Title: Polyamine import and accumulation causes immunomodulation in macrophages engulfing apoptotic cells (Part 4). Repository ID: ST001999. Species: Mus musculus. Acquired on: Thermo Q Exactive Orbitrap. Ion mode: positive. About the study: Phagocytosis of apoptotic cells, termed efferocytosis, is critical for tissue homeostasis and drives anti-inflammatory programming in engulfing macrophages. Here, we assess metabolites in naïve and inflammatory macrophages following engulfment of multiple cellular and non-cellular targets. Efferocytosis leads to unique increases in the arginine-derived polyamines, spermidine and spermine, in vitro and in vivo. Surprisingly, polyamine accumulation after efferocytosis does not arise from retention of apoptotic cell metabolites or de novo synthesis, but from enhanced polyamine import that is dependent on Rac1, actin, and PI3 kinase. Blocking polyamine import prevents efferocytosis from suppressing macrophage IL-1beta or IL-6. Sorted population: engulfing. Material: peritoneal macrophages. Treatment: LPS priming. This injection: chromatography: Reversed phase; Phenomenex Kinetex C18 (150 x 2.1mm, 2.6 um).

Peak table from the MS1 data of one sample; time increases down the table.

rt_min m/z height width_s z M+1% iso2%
4.18 126.956 1.6e5 23 - - -
4.18 363.788 1.5e5 18 - - -
4.18 189.979 1.3e5 2 - - -
4.18 193.006 1.1e5 2 - - -
4.18 293.854 1.1e5 3 - - -
4.18 212.985 1.1e5 2 - - -
4.18 155.081 1.1e5 4 - - -
4.19 268.989 1.3e5 4 - - -
4.19 318.791 1.3e5 12 - - -
4.19 354.931 1.0e5 3 - - -
4.19 351.012 3.5e5 13 - - -
4.19 184.961 3.0e5 14 - - -
4.19 277.023 2.6e5 16 - - -
4.19 306.891 1.9e5 14 - - -
4.19 152.082 1.3e5 4 - - -
4.19 119.517 1.3e5 1 - - -
4.19 187.126 1.1e5 2 - - -
4.20 481.724 1.3e5 4 - - -
4.20 141.952 1.3e5 5 - - -
4.20 110.006 9.4e4 3 - - -
4.21 190.966 3.2e5 31 - - -
4.21 316.914 3.0e5 29 - - -
4.21 333.930 2.3e5 26 - - -
4.21 142.967 1.5e5 4 - - -
4.21 103.032 1.4e5 3 - - -
4.21 157.097 1.2e5 3 - - -
4.21 172.152 1.2e5 4 - - -
4.22 210.196 1.3e5 8 - - -
4.22 176.952 1.2e5 3 - - -
4.22 115.519 2.0e5 30 - - -
4.23 215.983 2.3e5 14 - - -
4.23 267.042 1.8e5 25 - - -
4.23 202.975 1.8e5 37 - - -
4.23 317.899 1.3e5 4 - - -
4.23 82.538 1.2e5 3 - - -
4.23 122.964 8.3e4 2 - - -
4.24 276.896 1.4e6 23 - - -
4.24 110.016 1.1e6 6 - - -
4.24 156.966 7.0e5 28 - - -
4.24 72.938 6.4e5 36 - - -
